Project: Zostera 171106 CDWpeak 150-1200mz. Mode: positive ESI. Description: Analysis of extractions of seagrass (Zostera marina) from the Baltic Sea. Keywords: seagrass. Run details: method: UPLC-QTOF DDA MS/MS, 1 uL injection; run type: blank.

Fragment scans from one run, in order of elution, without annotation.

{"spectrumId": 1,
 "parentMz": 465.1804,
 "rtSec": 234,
 "data": {"150.0768": 24,"169.1087": 24,"172.9449": 25,"183.1200": 23,"188.1139": 22,"237.0692": 25,"297.1320": 54,"343.2122": 25,"357.9682": 26,"360.7725": 30,"366.9796": 34,"378.3293": 38,"378.9715": 44,"381.8984": 26,"393.2161": 25,"402.6675": 27,"409.1396": 26,"419.6726": 33,"420.2940": 26,"422.2735": 25,"424.3257": 25,"428.2260": 26,"428.2560": 27,"428.7559": 41,"447.2306": 100,"450.3430": 26,"451.2023": 31,"465.1736": 40}}

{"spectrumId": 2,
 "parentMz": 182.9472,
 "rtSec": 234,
 "data": {"157.1012": 73,"180.7894": 100}}

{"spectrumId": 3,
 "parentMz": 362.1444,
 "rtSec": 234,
 "data": {"152.9901": 35,"155.1015": 33,"164.9891": 70,"192.0765": 37,"203.0515": 100,"213.0530": 39,"223.0451": 33,"241.8253": 52,"255.0938": 54,"261.1112": 51,"270.1870": 47,"280.0796": 70,"280.9036": 41,"281.1131": 33,"283.0328": 33,"284.1029": 39,"303.1041": 53,"303.8619": 84,"304.1081": 52,"305.0716": 58,"306.0723": 69,"307.1240": 42,"322.1352": 43,"334.1587": 42,"334.2804": 63,"362.1394": 42}}

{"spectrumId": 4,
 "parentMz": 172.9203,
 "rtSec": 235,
 "data": {"152.0462": 13,"153.0563": 13,"155.9813": 6,"156.0494": 6,"157.9754": 4,"158.0008": 100,"171.0957": 5}}

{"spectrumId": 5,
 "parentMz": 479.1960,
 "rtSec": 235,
 "data": {"152.1026": 50,"191.1339": 52,"221.0274": 45,"228.9418": 74,"230.1236": 45,"231.1187": 43,"239.1051": 36,"251.0077": 67,"295.1649": 41,"318.1046": 38,"324.1482": 41,"335.9877": 52,"353.1990": 62,"362.7486": 36,"369.0424": 43,"375.7930": 48,"390.0434": 41,"390.8751": 62,"391.1865": 41,"392.2623": 100,"407.2507": 71,"421.2987": 47,"424.1418": 40,"439.3162": 47,"443.1116": 90,"447.1869": 50,"451.2278": 100,"462.2164": 43}}

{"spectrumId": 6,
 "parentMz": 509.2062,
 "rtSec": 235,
 "data": {"373.1577": 6,"395.9940": 3,"491.2512": 100,"492.2438": 7,"492.2662": 24}}

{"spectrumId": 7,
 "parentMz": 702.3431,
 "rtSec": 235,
 "data": {"282.9978": 30,"286.1543": 40,"294.8296": 30,"307.0034": 59,"324.9029": 73,"331.1423": 31,"386.7820": 26,"427.9988": 29,"450.9563": 37,"460.9926": 33,"466.9934": 26,"523.1324": 36,"545.0537": 100,"552.8773": 26,"555.8149": 26,"573.6924": 26,"624.4412": 27,"644.9211": 34,"671.0423": 26}}

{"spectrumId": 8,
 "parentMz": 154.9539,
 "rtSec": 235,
 "data": {"151.1926": 100}}

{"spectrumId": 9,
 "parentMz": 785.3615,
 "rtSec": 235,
 "data": {"199.1118": 44,"215.0929": 59,"218.9543": 46,"284.1081": 46,"284.1543": 54,"295.1093": 44,"339.0264": 54,"339.0918": 44,"404.8220": 59,"419.1828": 44,"481.0699": 46,"483.3515": 56,"502.2472": 44,"512.0139": 46,"514.2007": 76,"538.2015": 44,"546.9135": 93,"567.5895": 66,"575.8032": 100,"617.6862": 95,"625.9094": 46,"634.3655": 46,"635.3615": 56,"697.3276": 63,"719.7095": 63,"726.4310": 66,"739.3959": 46,"763.7821": 46}}

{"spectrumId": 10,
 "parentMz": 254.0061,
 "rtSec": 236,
 "data": {"195.0137": 3,"197.0477": 3,"212.9684": 3,"213.0202": 100,"214.0273": 9,"216.0479": 3,"217.0038": 4}}

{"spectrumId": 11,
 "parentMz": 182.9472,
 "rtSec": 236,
 "data": {"153.9620": 65,"154.1101": 60,"161.0591": 51,"165.0541": 100,"167.0187": 80}}

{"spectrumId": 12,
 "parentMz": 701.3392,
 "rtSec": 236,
 "data": {"155.0781": 50,"200.0123": 48,"303.0398": 45,"307.1424": 78,"335.1634": 45,"342.8880": 63,"346.1380": 60,"349.2172": 70,"368.0471": 70,"372.9914": 90,"392.1708": 53,"395.9917": 45,"401.8513": 48,"425.9240": 45,"435.4592": 48,"438.1953": 78,"497.1024": 55,"508.5298": 48,"548.7014": 75,"569.7628": 50,"581.8688": 60,"595.2549": 55,"615.8191": 70,"618.8859": 45,"620.9693": 58,"621.0316": 50,"635.8925": 60,"665.3467": 100}}

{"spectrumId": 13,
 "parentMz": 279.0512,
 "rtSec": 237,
 "data": {"195.9110": 6,"197.0489": 27,"199.9995": 6,"201.0438": 5,"201.0545": 3,"239.0893": 100,"240.0845": 4,"240.0968": 5}}

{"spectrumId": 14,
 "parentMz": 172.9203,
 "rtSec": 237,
 "data": {"153.0539": 7,"153.9594": 5,"154.9608": 4,"155.0733": 17,"158.0015": 100,"159.0062": 4}}

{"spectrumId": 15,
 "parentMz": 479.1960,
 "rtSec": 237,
 "data": {"169.0352": 26,"227.1144": 27,"283.9473": 31,"292.2314": 28,"310.0264": 31,"314.1034": 27,"324.1712": 27,"329.2834": 35,"329.9380": 31,"332.1558": 46,"337.1810": 26,"347.1329": 26,"359.8968": 26,"362.9947": 38,"376.2943": 33,"383.0113": 49,"387.4732": 39,"393.9903": 28,"397.9633": 26,"402.8891": 28,"404.9912": 88,"409.2918": 26,"437.3368": 27,"438.3055": 27,"440.3219": 36,"441.3039": 83,"443.2461": 100,"477.4138": 47}}

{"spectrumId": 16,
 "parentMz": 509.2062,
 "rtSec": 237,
 "data": {"172.9647": 4,"284.3508": 3,"298.2414": 3,"307.1021": 3,"328.1221": 4,"332.0295": 4,"359.9397": 4,"368.9902": 3,"395.9942": 5,"411.8167": 3,"435.2279": 3,"491.2462": 100,"491.2643": 24,"492.2457": 8}}

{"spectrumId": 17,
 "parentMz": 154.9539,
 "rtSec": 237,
 "data": {"152.1923": 100,"154.9538": 91}}

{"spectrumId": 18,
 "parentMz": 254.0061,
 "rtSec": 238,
 "data": {"155.0022": 4,"180.1423": 4,"185.1237": 3,"195.0107": 8,"211.0049": 9,"212.0066": 4,"212.0253": 9,"213.0204": 100,"214.0309": 8,"215.0225": 10,"216.9928": 5,"219.2084": 3}}

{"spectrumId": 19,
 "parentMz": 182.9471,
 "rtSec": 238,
 "data": {"162.0386": 65,"165.0383": 68,"167.0175": 100,"178.1118": 99}}

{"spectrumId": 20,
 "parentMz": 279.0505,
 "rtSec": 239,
 "data": {"197.0502": 15,"199.9976": 6,"201.0492": 6,"239.0888": 100,"240.0872": 6,"240.0961": 6}}

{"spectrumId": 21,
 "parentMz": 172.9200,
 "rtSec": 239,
 "data": {"153.1860": 7,"154.0119": 9,"154.9645": 10,"155.0700": 21,"157.0820": 7,"158.0041": 100,"158.9630": 13,"159.1061": 12,"163.1590": 5}}

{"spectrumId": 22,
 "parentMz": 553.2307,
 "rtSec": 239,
 "data": {"480.2605": 6,"491.2594": 4,"495.7844": 5,"525.0427": 4,"535.2756": 100,"536.2748": 19,"536.3011": 5,"537.2864": 6}}

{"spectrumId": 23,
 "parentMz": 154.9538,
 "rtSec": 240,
 "data": {"153.9946": 27,"154.0574": 6,"154.0716": 6,"154.1593": 13,"154.9640": 5,"154.9841": 46,"154.9913": 100,"155.0710": 72,"155.0899": 16,"155.1474": 5,"155.1661": 5}}

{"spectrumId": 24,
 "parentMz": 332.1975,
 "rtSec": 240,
 "data": {"199.1304": 3,"213.1488": 100,"214.1533": 5,"253.8442": 3}}

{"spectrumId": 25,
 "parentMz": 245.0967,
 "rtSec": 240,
 "data": {"155.0049": 22,"158.9824": 22,"160.9876": 44,"162.9491": 20,"165.9118": 42,"184.9775": 31,"186.8912": 21,"188.9043": 28,"188.9372": 35,"189.0076": 31,"203.9641": 25,"205.0916": 25,"206.9167": 100,"206.9392": 21,"206.9887": 53,"207.0309": 36,"207.9934": 25,"224.0830": 29,"227.1350": 26,"228.8076": 27,"229.0692": 82,"229.1035": 22,"231.0810": 25}}

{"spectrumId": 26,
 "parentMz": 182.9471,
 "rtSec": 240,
 "data": {"150.8416": 57,"153.9648": 51,"165.0370": 50,"167.0206": 49,"176.9990": 100,"178.9813": 35}}

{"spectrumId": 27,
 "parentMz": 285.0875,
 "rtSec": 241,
 "data": {"154.9997": 36,"166.0964": 38,"176.0163": 38,"197.0466": 98,"197.1378": 65,"206.9197": 70,"214.0215": 54,"225.1039": 45,"226.9213": 100,"228.1614": 62,"229.9299": 34,"231.1277": 42,"232.1342": 33,"238.0770": 37,"243.1165": 36,"244.0080": 66,"244.0316": 33,"244.0434": 58,"246.0161": 46,"262.1544": 40,"266.1357": 34,"267.0391": 32,"269.1788": 42,"270.0785": 43,"270.1009": 46,"272.7865": 36,"276.1313": 53,"285.0911": 42}}

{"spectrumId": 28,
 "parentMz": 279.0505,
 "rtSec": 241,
 "data": {"187.1449": 4,"197.0509": 8,"200.0025": 9,"201.0458": 8,"205.1566": 3,"239.0889": 100,"239.9582": 3,"240.0954": 11,"247.2427": 6}}

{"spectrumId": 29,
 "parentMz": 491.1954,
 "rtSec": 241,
 "data": {"197.1334": 46,"276.7493": 75,"286.1700": 61,"289.0393": 100,"293.0667": 34,"304.1028": 74,"317.9819": 95,"327.0040": 43,"335.1694": 43,"338.7343": 48,"339.6654": 48,"344.1265": 36,"373.0357": 62,"376.2865": 43,"378.1233": 48,"390.8026": 56,"392.7692": 54,"404.9425": 39,"407.1962": 77,"407.8537": 39,"414.8050": 57,"429.1607": 38,"431.9063": 49,"449.1684": 38,"454.2979": 38,"463.2890": 39,"464.3459": 51,"475.2717": 41}}

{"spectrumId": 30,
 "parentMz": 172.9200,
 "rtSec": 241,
 "data": {"154.9656": 4,"154.9844": 3,"155.0643": 5,"156.0678": 6,"157.1013": 3,"158.0023": 100,"158.0831": 5,"158.0937": 9,"159.1010": 3,"159.1094": 4}}
